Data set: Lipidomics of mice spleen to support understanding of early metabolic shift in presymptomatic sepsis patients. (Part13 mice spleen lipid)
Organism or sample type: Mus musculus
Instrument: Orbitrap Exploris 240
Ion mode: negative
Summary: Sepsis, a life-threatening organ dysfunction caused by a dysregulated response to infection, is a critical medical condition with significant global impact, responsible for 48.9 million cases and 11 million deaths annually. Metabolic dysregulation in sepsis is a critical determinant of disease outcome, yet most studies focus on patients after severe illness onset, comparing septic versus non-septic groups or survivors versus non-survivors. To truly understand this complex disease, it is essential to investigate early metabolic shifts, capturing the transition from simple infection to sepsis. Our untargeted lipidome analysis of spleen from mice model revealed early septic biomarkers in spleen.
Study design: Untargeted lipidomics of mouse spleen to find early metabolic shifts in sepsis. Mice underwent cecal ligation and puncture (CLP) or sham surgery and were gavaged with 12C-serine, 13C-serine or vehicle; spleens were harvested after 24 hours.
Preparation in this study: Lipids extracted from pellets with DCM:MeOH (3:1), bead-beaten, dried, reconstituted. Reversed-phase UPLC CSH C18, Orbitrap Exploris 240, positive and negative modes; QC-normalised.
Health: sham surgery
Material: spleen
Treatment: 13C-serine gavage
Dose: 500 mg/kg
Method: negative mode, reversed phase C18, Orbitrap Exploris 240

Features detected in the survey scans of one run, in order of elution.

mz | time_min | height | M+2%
221.842 | 0.53 | 8.0e5 | -
255.822 | 0.53 | 6.1e5 | -
259.816 | 0.53 | 2.3e5 | -
341.913 | 0.53 | 1.7e5 | -
297.869 | 0.53 | 1.6e5 | -
223.839 | 0.53 | 1.5e5 | -
303.939 | 0.53 | 1.3e5 | -
492.108 | 0.53 | 1.2e5 | 94
257.819 | 0.54 | 5.9e5 | -
209.834 | 0.54 | 4.6e5 | -
278.828 | 0.54 | 2.8e5 | -
219.892 | 0.54 | 1.7e5 | -
221.889 | 0.54 | 1.5e5 | -
339.916 | 0.54 | 1.5e5 | -
299.866 | 0.54 | 1.2e5 | -
228.846 | 0.55 | 8.0e5 | -
242.898 | 0.55 | 7.0e5 | -
230.843 | 0.55 | 5.5e5 | -
244.895 | 0.55 | 4.0e5 | -
252.927 | 0.55 | 1.3e5 | -
242.852 | 0.55 | 1.2e5 | -
248.960 | 0.58 | 1.7e5 | -
280.952 | 0.58 | 1.7e5 | -
294.953 | 0.58 | 1.1e5 | -
378.918 | 0.59 | 1.5e5 | -
394.892 | 0.59 | 1.4e5 | -
226.966 | 0.60 | 1.5e5 | -
435.957 | 0.60 | 1.2e5 | -
221.025 | 0.61 | 3.7e5 | -
310.931 | 0.61 | 1.8e5 | -
204.974 | 0.61 | 1.6e5 | -
252.997 | 0.61 | 1.2e5 | -
282.989 | 0.62 | 3.0e5 | -
328.995 | 0.63 | 9.8e5 | -
228.960 | 0.63 | 4.5e5 | -
251.966 | 0.63 | 2.1e5 | -
355.009 | 0.63 | 2.0e5 | -
293.882 | 0.63 | 1.7e5 | -
301.914 | 0.63 | 1.5e5 | -
253.965 | 0.63 | 1.5e5 | -
352.933 | 0.63 | 1.4e5 | -
300.999 | 0.63 | 1.2e5 | -
339.955 | 0.64 | 7.5e5 | 10
225.025 | 0.64 | 3.4e5 | -
242.176 | 0.64 | 3.4e5 | -
291.885 | 0.64 | 1.9e5 | -
369.897 | 0.64 | 1.9e5 | -
507.043 | 0.64 | 1.7e5 | -
254.937 | 0.64 | 1.7e5 | -
262.930 | 0.64 | 1.7e5 | -
387.000 | 0.64 | 1.5e5 | -
329.013 | 0.64 | 1.4e5 | -
357.966 | 0.64 | 1.3e5 | -
296.987 | 0.64 | 1.3e5 | -
388.910 | 0.64 | 1.1e5 | -
535.996 | 0.65 | 9.2e5 | 28
309.963 | 0.65 | 8.9e5 | -
365.903 | 0.65 | 8.4e5 | 73
282.010 | 0.65 | 7.4e5 | -
384.000 | 0.65 | 6.9e5 | 17
301.931 | 0.65 | 6.7e5 | -
459.998 | 0.65 | 6.6e5 | 19
385.961 | 0.65 | 5.9e5 | -
283.006 | 0.65 | 5.5e5 | -
225.008 | 0.65 | 4.8e5 | -
342.992 | 0.65 | 4.7e5 | -
224.027 | 0.65 | 4.5e5 | -
219.060 | 0.65 | 3.5e5 | -
230.958 | 0.65 | 3.2e5 | -
241.039 | 0.65 | 2.7e5 | -
325.017 | 0.65 | 2.5e5 | -
260.932 | 0.65 | 2.0e5 | -
355.047 | 0.65 | 2.0e5 | -
253.015 | 0.65 | 1.8e5 | -
297.022 | 0.65 | 1.5e5 | -
315.911 | 0.65 | 1.4e5 | -
205.044 | 0.65 | 1.3e5 | -
521.981 | 0.65 | 1.3e5 | -
373.935 | 0.65 | 1.3e5 | -
349.916 | 0.65 | 1.3e5 | -
431.045 | 0.65 | 1.2e5 | -
265.973 | 0.65 | 1.1e5 | -
289.906 | 0.66 | 8.9e5 | 66
330.992 | 0.66 | 2.3e5 | -
255.945 | 0.66 | 1.7e5 | -
319.080 | 0.66 | 1.5e5 | -
327.015 | 0.66 | 1.1e5 | -
361.917 | 0.66 | 1.1e5 | -
610.015 | 0.67 | 2.0e5 | -
207.837 | 0.70 | 2.1e5 | -
205.840 | 0.70 | 2.0e5 | -
321.059 | 0.70 | 2.0e5 | -
232.764 | 0.70 | 1.4e5 | -
219.845 | 0.71 | 4.0e5 | -
439.922 | 0.71 | 2.5e5 | -
441.919 | 0.71 | 1.9e5 | -
426.952 | 0.71 | 1.3e5 | -
203.065 | 0.72 | 2.7e5 | -
400.859 | 0.72 | 1.7e5 | -
212.882 | 0.72 | 1.7e5 | -
411.979 | 0.72 | 1.2e5 | -
323.969 | 0.73 | 9.9e5 | 51
299.043 | 0.73 | 9.8e5 | -
304.958 | 0.73 | 2.8e5 | -
210.884 | 0.73 | 2.0e5 | -
259.924 | 0.73 | 1.8e5 | -
269.000 | 0.73 | 1.5e5 | -
277.144 | 0.73 | 1.4e5 | -
429.050 | 0.73 | 1.4e5 | -
469.058 | 0.73 | 1.3e5 | -
253.144 | 0.74 | 8.1e5 | -
410.221 | 0.74 | 7.9e5 | -
269.131 | 0.74 | 6.1e5 | -
488.237 | 0.74 | 4.7e5 | -
373.045 | 0.74 | 4.3e5 | -
295.091 | 0.74 | 4.2e5 | -
267.002 | 0.74 | 4.0e5 | -
824.425 | 0.74 | 3.9e5 | -
267.096 | 0.74 | 3.4e5 | -
351.034 | 0.74 | 3.0e5 | -
397.003 | 0.74 | 2.7e5 | -
395.005 | 0.74 | 2.6e5 | -
317.037 | 0.74 | 2.6e5 | -
248.900 | 0.74 | 2.1e5 | -
412.218 | 0.74 | 2.0e5 | -
558.119 | 0.74 | 1.9e5 | -
486.881 | 0.74 | 1.6e5 | -
353.031 | 0.74 | 1.5e5 | -
309.174 | 0.74 | 1.3e5 | -
433.964 | 0.75 | 9.8e5 | -
311.169 | 0.75 | 8.3e5 | -
226.007 | 0.75 | 8.2e5 | -
325.184 | 0.75 | 8.0e5 | -
315.058 | 0.75 | 7.1e5 | -
661.250 | 0.75 | 6.3e5 | -
421.226 | 0.75 | 5.5e5 | -
529.165 | 0.75 | 5.3e5 | -
339.200 | 0.75 | 4.9e5 | -
351.074 | 0.75 | 4.7e5 | -
493.242 | 0.75 | 4.1e5 | -
487.112 | 0.75 | 4.1e5 | -
548.091 | 0.75 | 3.4e5 | -
404.150 | 0.75 | 3.3e5 | -
459.202 | 0.75 | 2.3e5 | -
325.076 | 0.75 | 2.2e5 | -
475.197 | 0.75 | 1.9e5 | -
542.056 | 0.75 | 1.8e5 | -
277.184 | 0.75 | 1.8e5 | -
291.200 | 0.75 | 1.7e5 | -
353.013 | 0.75 | 1.7e5 | -
353.233 | 0.75 | 1.6e5 | -
293.178 | 0.75 | 1.5e5 | -
456.862 | 0.75 | 1.4e5 | -
375.024 | 0.75 | 1.3e5 | -
381.950 | 0.75 | 1.3e5 | -
638.833 | 0.75 | 1.3e5 | -
321.982 | 0.76 | 8.1e5 | 15
240.059 | 0.76 | 6.6e5 | -
227.004 | 0.76 | 6.6e5 | -
203.087 | 0.76 | 6.5e5 | -
241.057 | 0.76 | 5.2e5 | -
338.984 | 0.76 | 3.7e5 | -
339.056 | 0.76 | 3.3e5 | -
578.033 | 0.76 | 2.9e5 | -
677.222 | 0.76 | 2.6e5 | -
203.074 | 0.76 | 2.4e5 | -
513.940 | 0.76 | 2.0e5 | -
632.816 | 0.76 | 1.6e5 | -
742.152 | 0.76 | 1.4e5 | -
227.491 | 0.76 | 1.4e5 | -
431.027 | 0.77 | 7.4e5 | -
530.042 | 0.77 | 6.9e5 | -
405.011 | 0.77 | 6.0e5 | -
381.986 | 0.77 | 6.0e5 | -
449.951 | 0.77 | 4.6e5 | -
608.036 | 0.77 | 4.1e5 | 31
459.980 | 0.77 | 3.3e5 | -
261.114 | 0.77 | 2.8e5 | -
451.949 | 0.77 | 2.2e5 | -
201.071 | 0.77 | 1.3e5 | -
502.137 | 0.77 | 1.2e5 | -
387.959 | 0.77 | 1.2e5 | -
423.936 | 0.78 | 8.3e5 | 46
327.034 | 0.78 | 4.9e5 | 64
371.041 | 0.78 | 3.5e5 | -
451.969 | 0.78 | 3.3e5 | -
476.011 | 0.78 | 2.5e5 | -
365.090 | 0.78 | 2.1e5 | -
371.958 | 0.79 | 8.0e5 | -
399.035 | 0.79 | 5.1e5 | -
396.959 | 0.79 | 4.7e5 | -
328.955 | 0.79 | 4.4e5 | -
377.946 | 0.79 | 4.2e5 | -
398.036 | 0.79 | 2.1e5 | -
361.929 | 0.79 | 2.0e5 | -
423.016 | 0.79 | 2.0e5 | -
400.972 | 0.79 | 1.7e5 | -
330.953 | 0.79 | 1.7e5 | -
310.870 | 0.79 | 1.4e5 | -
439.922 | 0.79 | 1.3e5 | -
505.048 | 0.79 | 1.3e5 | -
371.065 | 0.80 | 4.8e5 | -
367.918 | 0.80 | 4.4e5 | -
293.087 | 0.80 | 2.6e5 | -
386.931 | 0.80 | 2.2e5 | -
451.016 | 0.81 | 5.3e5 | -
407.932 | 0.81 | 3.1e5 | -
612.023 | 0.81 | 2.9e5 | -
469.021 | 0.81 | 2.3e5 | -
417.961 | 0.81 | 2.3e5 | -
283.067 | 0.81 | 2.3e5 | -
682.055 | 0.81 | 2.1e5 | -
444.040 | 0.81 | 1.8e5 | -
234.761 | 0.81 | 1.3e5 | -
399.901 | 0.83 | 7.7e5 | 97
429.987 | 0.83 | 6.3e5 | 14
415.086 | 0.83 | 5.1e5 | -
603.991 | 0.83 | 5.0e5 | 106
417.046 | 0.83 | 3.9e5 | -
285.065 | 0.83 | 3.8e5 | -
413.924 | 0.83 | 3.8e5 | -
391.963 | 0.83 | 3.7e5 | -
403.895 | 0.83 | 3.1e5 | -
401.992 | 0.83 | 3.1e5 | -
459.912 | 0.83 | 3.0e5 | 79
607.986 | 0.83 | 2.0e5 | -
445.041 | 0.83 | 1.8e5 | -
232.764 | 0.83 | 1.7e5 | -
434.010 | 0.83 | 1.7e5 | -
622.052 | 0.83 | 1.6e5 | -
432.936 | 0.83 | 1.5e5 | -
367.987 | 0.83 | 1.5e5 | -
393.961 | 0.83 | 1.4e5 | -
511.162 | 0.84 | 5.2e5 | -
487.993 | 0.84 | 5.0e5 | 22
469.941 | 0.84 | 2.5e5 | -
540.115 | 0.84 | 2.4e5 | -
325.996 | 0.85 | 6.7e5 | -
336.025 | 0.85 | 5.4e5 | -
530.087 | 0.85 | 5.0e5 | 40
327.993 | 0.85 | 3.9e5 | -
414.995 | 0.85 | 2.3e5 | -
494.108 | 0.85 | 2.0e5 | -
338.022 | 0.85 | 1.3e5 | -
459.040 | 0.86 | 9.6e5 | 20
477.964 | 0.86 | 7.0e5 | 57
309.174 | 0.86 | 1.8e5 | -
312.172 | 0.86 | 1.3e5 | -
652.062 | 0.87 | 8.6e5 | -
299.026 | 0.87 | 5.3e5 | -
642.033 | 0.87 | 5.2e5 | 58
623.109 | 0.87 | 3.8e5 | -
441.937 | 0.88 | 8.9e5 | 12
606.056 | 0.88 | 7.5e5 | 40
445.977 | 0.88 | 6.8e5 | -
470.978 | 0.88 | 6.6e5 | 23
451.966 | 0.88 | 6.3e5 | -
313.078 | 0.88 | 5.5e5 | -
497.954 | 0.88 | 5.1e5 | 39
473.054 | 0.88 | 3.9e5 | 16
456.005 | 0.88 | 3.8e5 | -
479.029 | 0.88 | 3.3e5 | -
525.988 | 0.88 | 2.7e5 | 22
421.226 | 0.88 | 2.5e5 | -
445.059 | 0.88 | 2.5e5 | -
697.128 | 0.88 | 2.4e5 | -
717.052 | 0.88 | 2.4e5 | -
716.052 | 0.88 | 2.3e5 | -
396.001 | 0.88 | 2.2e5 | -
678.080 | 0.88 | 1.9e5 | -
718.050 | 0.88 | 1.9e5 | -
474.991 | 0.88 | 1.7e5 | -
472.055 | 0.88 | 1.6e5 | -
491.979 | 0.88 | 1.5e5 | -
604.106 | 0.88 | 1.4e5 | -
397.001 | 0.88 | 1.3e5 | -
388.155 | 0.89 | 8.7e5 | -
460.949 | 0.89 | 5.0e5 | 51
507.983 | 0.89 | 4.3e5 | 32
497.034 | 0.89 | 3.6e5 | -
403.048 | 0.89 | 1.7e5 | -
535.019 | 0.89 | 1.4e5 | -
446.061 | 0.89 | 1.3e5 | -
353.200 | 0.89 | 1.2e5 | -
489.014 | 0.90 | 2.9e5 | -
666.059 | 0.91 | 6.9e5 | 50
210.012 | 0.91 | 1.9e5 | -
456.963 | 0.91 | 1.8e5 | -
211.010 | 0.91 | 1.6e5 | -
387.037 | 0.91 | 1.3e5 | -
427.921 | 0.92 | 2.7e5 | -
431.961 | 0.92 | 1.5e5 | -
446.934 | 0.92 | 1.4e5 | -
473.074 | 0.95 | 1.5e5 | -
491.998 | 0.95 | 1.3e5 | -
225.025 | 0.97 | 2.1e5 | -
515.959 | 0.97 | 1.9e5 | -
293.179 | 0.97 | 1.6e5 | -
612.330 | 0.99 | 7.7e5 | 9
501.099 | 0.99 | 3.2e5 | 15
499.907 | 1.00 | 1.4e5 | -
553.981 | 1.00 | 1.4e5 | -
552.984 | 1.00 | 1.2e5 | -
313.078 | 1.01 | 1.0e6 | 12
489.050 | 1.01 | 9.7e5 | 25
507.975 | 1.01 | 5.8e5 | -
533.058 | 1.01 | 2.3e5 | 19
499.944 | 1.01 | 2.2e5 | -
474.998 | 1.01 | 2.2e5 | -
359.083 | 1.01 | 2.0e5 | -
518.003 | 1.02 | 3.1e5 | 24
562.012 | 1.02 | 2.1e5 | 28
538.315 | 1.02 | 1.6e5 | -
493.923 | 1.02 | 1.2e5 | -
295.228 | 1.03 | 1.8e5 | -
502.138 | 1.03 | 1.3e5 | -
475.053 | 1.03 | 1.3e5 | -
343.227 | 1.05 | 3.6e5 | -
533.998 | 1.05 | 3.6e5 | -
718.288 | 1.05 | 2.1e5 | -
656.318 | 1.05 | 1.7e5 | -
517.935 | 1.06 | 4.4e5 | -
425.053 | 1.06 | 4.2e5 | 73
477.049 | 1.06 | 1.4e5 | -
582.002 | 1.07 | 6.5e5 | 25
600.007 | 1.07 | 2.9e5 | -
470.020 | 1.07 | 2.6e5 | -
801.139 | 1.07 | 2.5e5 | -
546.074 | 1.07 | 2.2e5 | -
589.978 | 1.07 | 2.1e5 | -
547.939 | 1.07 | 1.8e5 | -
201.071 | 1.07 | 1.6e5 | -
614.020 | 1.07 | 1.4e5 | -
227.495 | 1.07 | 1.2e5 | -
515.957 | 1.08 | 9.9e5 | -
519.995 | 1.08 | 8.3e5 | -
571.973 | 1.08 | 7.5e5 | 65
864.089 | 1.08 | 7.5e5 | 96
203.087 | 1.08 | 7.2e5 | -
814.060 | 1.08 | 6.5e5 | -
845.165 | 1.08 | 5.7e5 | -
547.073 | 1.08 | 5.6e5 | 19
530.023 | 1.08 | 5.5e5 | -
544.997 | 1.08 | 5.2e5 | 29
846.166 | 1.08 | 5.1e5 | 33
517.969 | 1.08 | 4.9e5 | 20
553.049 | 1.08 | 4.6e5 | 34
534.969 | 1.08 | 4.1e5 | 45
497.910 | 1.08 | 3.8e5 | 83
509.969 | 1.08 | 3.1e5 | -
475.071 | 1.08 | 3.1e5 | 69
519.078 | 1.08 | 2.4e5 | -
826.117 | 1.08 | 2.2e5 | -
549.010 | 1.08 | 2.1e5 | -
565.998 | 1.08 | 1.7e5 | -
423.074 | 1.08 | 1.5e5 | -
471.020 | 1.08 | 1.4e5 | -
590.979 | 1.08 | 1.3e5 | -
632.318 | 1.08 | 1.3e5 | -
501.904 | 1.08 | 1.2e5 | -
571.054 | 1.09 | 3.3e5 | -
549.936 | 1.09 | 2.0e5 | -
630.236 | 1.09 | 1.8e5 | -
614.346 | 1.09 | 1.8e5 | -
817.057 | 1.09 | 1.6e5 | -
616.325 | 1.09 | 1.3e5 | -
568.266 | 1.09 | 1.3e5 | -
339.200 | 1.10 | 3.8e5 | -
221.155 | 1.10 | 1.7e5 | -
435.197 | 1.11 | 1.2e5 | -
476.278 | 1.12 | 2.7e5 | -
526.294 | 1.13 | 2.6e5 | -
551.983 | 1.13 | 2.2e5 | 62
562.012 | 1.13 | 2.0e5 | -
596.260 | 1.13 | 1.1e5 | -
533.058 | 1.14 | 2.5e5 | 23
658.231 | 1.14 | 1.4e5 | -
346.018 | 1.14 | 1.3e5 | -
609.038 | 1.16 | 1.9e5 | 29
217.865 | 1.16 | 1.8e5 | -
257.819 | 1.16 | 1.6e5 | -
590.346 | 1.18 | 1.6e5 | -
221.842 | 1.19 | 4.2e5 | -
207.837 | 1.19 | 3.4e5 | -
205.840 | 1.19 | 3.2e5 | -
554.289 | 1.19 | 2.2e5 | -
209.834 | 1.19 | 1.3e5 | -
219.845 | 1.21 | 6.4e5 | -
297.047 | 1.21 | 1.4e5 | -
446.385 | 1.22 | 3.6e5 | -
607.077 | 1.22 | 1.4e5 | 32
225.897 | 1.23 | 1.5e5 | -
626.002 | 1.23 | 1.1e5 | 67
549.054 | 1.24 | 2.9e5 | 27
567.979 | 1.24 | 1.7e5 | 49
505.980 | 1.25 | 1.7e5 | -
557.953 | 1.25 | 1.3e5 | 91
497.946 | 1.26 | 1.0e6 | 88
518.004 | 1.26 | 8.6e5 | -
283.031 | 1.26 | 5.5e5 | -
